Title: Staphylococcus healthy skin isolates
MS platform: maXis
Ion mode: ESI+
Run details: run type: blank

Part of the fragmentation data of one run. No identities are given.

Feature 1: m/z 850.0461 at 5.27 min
175.9866(72)
202.1220(74)
227.9166(123)
238.9621(55)
245.9440(61)
247.9349(76)
248.9316(54)
276.9748(62)
291.0427(65)
299.9422(63)
319.9314(66)
337.9459(78)
348.9804(103)
415.2319(108)
425.8729(48)
429.9491(54)
437.1961(87)
543.8705(63)
657.9697(50)
675.9858(151)
693.9695(63)
804.9944(48)
807.8863(139)
807.9307(187)
807.9948(999)
808.8639(58)
809.0055(173)
809.9924(57)

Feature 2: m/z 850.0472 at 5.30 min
179.1042(60)
226.9975(114)
246.9245(60)
269.9371(91)
289.0002(57)
292.9192(73)
319.9347(67)
331.0237(67)
331.1597(68)
369.7558(68)
416.0046(98)
437.1856(150)
515.9773(60)
540.7522(61)
544.9748(59)
563.9635(103)
583.9773(67)
655.9730(67)
670.9460(72)
675.9321(87)
676.0005(161)
676.9857(112)
807.7958(65)
808.0071(999)
808.9490(61)
809.0224(305)
809.9667(69)
850.0496(270)

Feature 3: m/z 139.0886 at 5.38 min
116.9995(120)
121.9800(45)
127.3688(42)
139.0878(999)

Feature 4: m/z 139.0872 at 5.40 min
109.0805(128)
139.0887(999)

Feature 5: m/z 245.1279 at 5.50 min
124.0871(505)
181.0928(999)
185.0836(517)
197.1296(265)
207.1191(686)
217.1336(517)
226.1813(156)

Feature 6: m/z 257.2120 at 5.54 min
85.0616(514)
153.1308(485)
163.0782(428)
176.0164(362)
181.1181(285)
183.1394(476)
194.1996(447)
197.1242(999)
198.1304(656)
199.1334(133)
211.2099(581)

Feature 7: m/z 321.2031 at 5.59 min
127.0144(140)
207.1123(130)
271.1049(162)
275.2009(140)
279.8845(108)
289.8816(89)
299.0891(35)
317.0853(105)
318.1124(108)
319.1812(92)
321.1999(999)

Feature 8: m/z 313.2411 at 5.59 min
91.0552(138)
180.1419(138)
227.0183(122)
249.2118(154)
261.2245(112)
267.1868(145)
267.3372(51)
268.2502(148)
277.2117(157)
279.2458(129)
285.2192(90)
289.1007(64)
295.1669(145)
295.2220(999)
295.2661(302)
308.0776(116)
309.0410(173)

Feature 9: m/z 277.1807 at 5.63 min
84.0430(194)
148.1107(37)
155.0834(114)
164.9937(217)
165.0354(134)
165.0593(625)
166.0581(120)
173.1615(250)
199.1086(187)
211.9961(190)
219.1596(197)
221.1198(999)
222.1145(294)
223.0690(134)
258.2501(90)

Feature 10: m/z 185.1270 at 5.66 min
140.0744(962)
162.0043(999)

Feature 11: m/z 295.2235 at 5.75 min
169.1605(197)
191.1630(212)
207.1403(208)
222.1235(98)
230.1394(182)
277.1687(235)
278.1071(155)
283.0114(166)
295.2234(999)

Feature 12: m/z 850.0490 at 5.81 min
153.9933(110)
216.9184(80)
227.9127(86)
232.9241(87)
236.9617(142)
245.9385(70)
254.9652(91)
259.1060(86)
276.9706(67)
291.9308(102)
330.0803(74)
348.9928(65)
373.9807(64)
388.9741(112)
411.9011(74)
413.9276(68)
451.9209(106)
543.9966(125)
548.9573(69)
583.9706(116)
675.9785(116)
807.8940(159)
808.0071(999)
808.9367(102)
808.9902(74)
809.0406(106)
850.0383(230)
850.0616(224)

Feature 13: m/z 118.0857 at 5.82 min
90.9004(62)
118.0880(999)

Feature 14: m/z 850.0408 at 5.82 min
155.9816(59)
173.0047(76)
173.9965(120)
175.9870(104)
225.9237(90)
227.9214(65)
232.9261(67)
236.9548(72)
245.9389(83)
248.9137(59)
299.9275(69)
319.9147(69)
431.9424(63)
452.9509(57)
471.8750(57)
544.9936(63)
556.9767(90)
563.9520(121)
583.9840(57)
675.9844(133)
697.0022(82)
789.9491(67)
807.8116(58)
807.8889(84)
807.9981(999)
808.9584(148)
809.0022(181)
810.0046(107)

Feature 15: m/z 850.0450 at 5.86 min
153.9817(67)
194.0012(72)
230.9397(74)
232.9283(74)
236.9656(60)
289.9459(98)
294.1984(87)
308.9768(80)
329.9769(71)
339.9342(70)
451.1225(63)
451.9563(78)
462.0048(63)
471.9549(61)
500.9964(61)
543.9531(98)
561.9794(76)
563.9913(221)
619.3397(63)
628.7255(79)
675.9366(74)
675.9927(63)
772.9169(71)
807.8887(65)
807.9927(999)
809.0145(139)
810.0114(160)
850.0399(311)

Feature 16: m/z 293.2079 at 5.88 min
80.9276(91)
179.1102(446)
221.1164(430)
233.1272(999)
257.2290(314)
291.1952(264)

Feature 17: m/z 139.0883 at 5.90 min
120.0511(225)
121.0739(46)
139.0851(999)

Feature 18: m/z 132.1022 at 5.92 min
86.0979(188)
132.1027(999)

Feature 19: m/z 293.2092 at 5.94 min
252.1577(49)
293.2085(999)

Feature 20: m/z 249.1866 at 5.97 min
191.1257(807)
193.1257(999)

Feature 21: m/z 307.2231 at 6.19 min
123.0780(999)
223.1064(964)
231.1111(754)
241.1100(719)
269.9510(824)
305.2022(666)

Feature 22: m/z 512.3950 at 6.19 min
102.0898(122)
181.1183(102)
189.0432(97)
211.2055(102)
255.2314(158)
273.2597(166)
287.0781(105)
306.1637(78)
311.0329(83)
312.2302(100)
312.2903(592)
315.1934(44)
339.3084(37)
341.2054(105)
380.2096(112)
386.0226(112)
395.2673(85)
508.9221(97)
509.3004(39)
512.3996(999)

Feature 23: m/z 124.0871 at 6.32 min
124.0424(376)
124.0899(999)
124.2114(39)

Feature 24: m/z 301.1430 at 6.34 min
95.0509(114)
149.1947(26)
181.1669(114)
186.1616(94)
223.2311(52)
247.2424(149)
255.2154(44)
283.1713(59)
283.2530(164)
299.0489(79)
299.1663(67)
299.3089(74)
299.3487(42)
301.1449(999)

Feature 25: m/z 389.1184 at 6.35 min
151.0395(340)
167.0192(55)
167.0365(295)
167.0556(270)
207.0087(140)
207.0301(180)
211.1525(265)
223.0648(999)
224.0680(295)
225.0461(729)
226.0464(240)
227.0316(135)
255.9521(115)
282.9925(205)
297.0759(869)
297.1052(255)
298.0891(175)
299.0517(235)
300.0627(355)
341.1944(200)
355.2920(584)
387.1771(245)

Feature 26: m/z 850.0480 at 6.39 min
238.9374(76)
245.9468(75)
288.8254(83)
291.9236(57)
299.9043(72)
307.9711(59)
317.9414(68)
357.2639(52)
359.9471(72)
361.9551(57)
363.3615(78)
421.9800(56)
441.9155(79)
490.9473(83)
509.7447(55)
523.9723(122)
542.2035(60)
544.9489(63)
563.9727(91)
564.9625(56)
655.9769(82)
675.9845(142)
735.1793(80)
807.8970(150)
808.0062(999)
808.9911(243)
810.0288(53)
850.0521(459)

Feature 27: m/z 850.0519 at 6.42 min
119.0856(85)
245.9547(56)
247.9338(145)
248.9732(76)
251.0927(52)
251.2029(59)
258.1298(72)
287.9884(59)
329.2048(75)
358.9430(58)
389.9898(60)
419.1400(56)
454.9036(56)
471.9498(52)
508.1358(46)
543.9467(46)
543.9707(60)
544.9706(86)
582.7167(56)
583.9607(143)
655.9670(52)
675.8972(71)
675.9705(153)
695.9662(53)
808.0009(999)
809.0030(232)
809.9450(47)
809.9910(127)

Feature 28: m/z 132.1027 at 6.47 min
86.0853(204)
132.1001(999)

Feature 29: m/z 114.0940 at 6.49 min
90.9482(520)
114.0968(999)

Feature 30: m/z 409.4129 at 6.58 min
123.1165(89)
166.9773(88)
176.0629(72)
251.9393(77)
279.1674(63)
341.1382(57)
351.2485(38)
359.1859(75)
392.3892(88)
409.4190(999)

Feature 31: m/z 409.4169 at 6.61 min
82.9404(123)
84.0752(120)
107.9725(169)
124.1259(169)
141.1487(85)
147.1148(120)
184.0035(155)
308.7644(108)
336.2926(149)
336.3313(85)
337.3272(53)
350.0466(114)
374.1620(67)
392.3039(126)
409.4149(999)

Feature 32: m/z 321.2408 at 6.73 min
262.0116(23)
290.1177(44)
300.8579(45)
317.1043(49)
321.2446(999)

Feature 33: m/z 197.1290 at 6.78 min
119.9392(80)
139.0624(81)
169.0474(85)
169.1297(61)
195.0926(108)
197.1313(999)

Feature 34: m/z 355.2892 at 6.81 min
99.0666(293)
161.1137(303)
231.1491(377)
271.1073(173)
296.3090(256)
310.3158(272)
319.2641(188)
331.2987(999)
332.3028(330)
335.2319(120)
337.2778(167)
338.3408(199)
349.3009(209)
350.3125(262)
353.2211(141)
353.3483(303)

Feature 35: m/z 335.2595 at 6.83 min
95.0832(161)
121.0839(179)
151.0988(141)
221.1445(49)
234.0847(147)
301.2936(132)
319.2937(138)
333.3232(112)
335.2561(999)

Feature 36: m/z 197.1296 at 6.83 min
80.9503(78)
141.0920(32)
169.1373(67)
170.1279(103)
174.9783(50)
181.1094(82)
197.1308(999)

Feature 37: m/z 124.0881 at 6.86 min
108.0682(225)
124.0875(999)

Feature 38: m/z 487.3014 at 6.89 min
245.0147(48)
249.0942(66)
258.9417(70)
263.0521(421)
264.0479(45)
301.7721(34)
319.1117(661)
320.1120(85)
321.1079(48)
327.2740(94)
328.0068(62)
337.8665(57)
343.2071(49)
375.1019(48)
375.1301(79)
375.1703(999)
376.1797(263)
377.1612(43)
427.2984(111)
431.2359(910)
432.1861(62)
432.2346(365)
433.2173(43)
434.3207(32)
452.5271(48)

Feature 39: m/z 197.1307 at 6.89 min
91.0521(77)
98.0553(59)
124.1140(59)
155.0771(72)
169.1302(104)
179.0483(54)
197.1316(999)

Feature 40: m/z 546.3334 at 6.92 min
165.0728(35)
263.0506(261)
319.0615(45)
319.1120(296)
320.1115(135)
323.1833(36)
375.0735(36)
375.1703(839)
375.4389(35)
376.1342(30)
376.1733(171)
377.1722(54)
393.1588(55)
431.2334(304)
432.2317(81)
487.2350(105)
487.2967(999)
488.2474(63)
488.3041(261)
489.3026(56)
509.2867(30)

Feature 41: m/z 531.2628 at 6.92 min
116.9901(111)
210.1883(218)
263.0438(178)
264.0471(211)
309.1800(101)
319.1192(161)
321.1039(148)
321.2350(168)
335.2657(90)
347.9934(47)
355.2659(107)
375.1719(134)
376.1743(87)
398.9059(104)
450.2437(158)
488.3207(44)
489.2663(218)
489.3077(127)
522.6522(44)
531.2587(999)

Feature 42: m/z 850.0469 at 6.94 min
228.9100(54)
242.9286(59)
247.9302(92)
248.8961(78)
248.9252(59)
319.8962(52)
319.9401(100)
368.9908(67)
388.9822(52)
431.9403(62)
451.9485(73)
460.9833(85)
471.9836(54)
531.2672(67)
543.9568(54)
561.9844(87)
601.1542(59)
635.9329(65)
655.9403(67)
667.9948(60)
675.9691(67)
676.9610(57)
731.2639(67)
807.6597(111)
808.0024(999)
808.8076(51)
809.0042(225)
837.6355(60)

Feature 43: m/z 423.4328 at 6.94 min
219.1082(35)
228.9986(43)
293.1028(72)
350.3567(155)
355.1885(87)
406.4159(29)
420.4932(25)
421.1152(72)
423.4366(999)

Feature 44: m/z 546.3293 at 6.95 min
183.0704(47)
263.0515(270)
264.0471(53)
281.0644(36)
307.0106(55)
319.1119(290)
320.0919(106)
320.1208(32)
320.3733(41)
352.0247(42)
362.9200(46)
375.1693(615)
376.1716(150)
377.1909(38)
378.1863(39)
393.1691(33)
431.1929(69)
431.2426(216)
432.2129(54)
432.2430(69)
435.0306(49)
436.3038(39)
451.0822(35)
487.1825(54)
487.2265(156)
487.2993(999)
488.2998(299)
489.3013(94)

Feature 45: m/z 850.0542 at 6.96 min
227.8310(124)
232.9057(114)
236.9436(84)
252.0098(176)
270.9142(86)
278.8907(165)
285.8525(103)
322.9406(99)
328.9755(99)
337.9075(101)
370.9738(148)
403.9395(156)
432.2477(81)
435.9628(96)
523.9346(135)
532.2556(86)
543.9613(260)
563.9650(103)
628.2404(81)
635.9580(88)
655.9704(88)
675.9705(227)
704.9457(99)
736.6338(90)
807.9979(999)
808.8389(84)
809.0225(99)
850.0497(334)

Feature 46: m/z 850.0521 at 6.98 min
225.9330(58)
248.9188(66)
248.9369(62)
264.0197(85)
319.9398(139)
320.8882(96)
339.9535(78)
430.9786(83)
509.2886(109)
540.9740(62)
543.9680(128)
544.9787(113)
548.8664(94)
563.9825(59)
579.2911(62)
583.9697(80)
586.9215(77)
590.4664(70)
640.0031(61)
655.9614(61)
675.9799(197)
693.9937(62)
695.9978(80)
807.8071(74)
807.9339(251)
808.0001(999)
809.0085(137)
850.0551(364)

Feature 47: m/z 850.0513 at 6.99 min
217.9622(79)
227.9317(113)
228.9118(133)
248.8940(94)
267.0073(94)
275.9158(94)
292.8700(105)
299.9365(107)
319.9357(92)
332.0828(81)
355.9730(122)
361.2175(88)
361.2799(96)
369.2565(165)
405.2899(98)
425.1549(116)
431.9586(128)
446.8772(81)
543.9031(83)
563.9825(122)
656.9671(86)
675.9536(368)
788.9688(81)
807.9153(160)
808.0043(999)
808.9908(483)
810.0553(92)
850.0635(233)

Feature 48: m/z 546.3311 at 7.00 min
218.0466(127)
260.0884(87)
263.0310(117)
264.0551(63)
316.3134(75)
319.1000(192)
320.1094(67)
375.1723(999)
377.1781(67)
431.2338(428)
432.2336(192)
487.2383(85)
487.2993(543)
488.2980(125)
489.2471(30)
509.4311(73)
543.4918(73)
544.5276(69)

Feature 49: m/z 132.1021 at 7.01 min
86.0955(109)
132.1023(999)

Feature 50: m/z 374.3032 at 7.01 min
250.0966(355)
287.0076(777)
338.9169(999)

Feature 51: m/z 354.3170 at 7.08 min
77.0030(119)
103.0515(161)
124.0868(197)
129.0741(117)
133.0789(172)
145.0866(119)
159.1158(108)
172.1171(191)
223.1737(136)
230.1298(103)
291.1317(89)
293.1759(114)
297.2258(122)
307.0789(103)
313.2902(272)
315.2981(136)
318.2015(72)
331.2001(94)
331.3017(999)
332.2762(114)
332.3074(433)
335.2920(328)
336.3168(125)
337.2590(114)
352.2535(89)
352.2872(122)
352.3189(488)
354.3181(605)
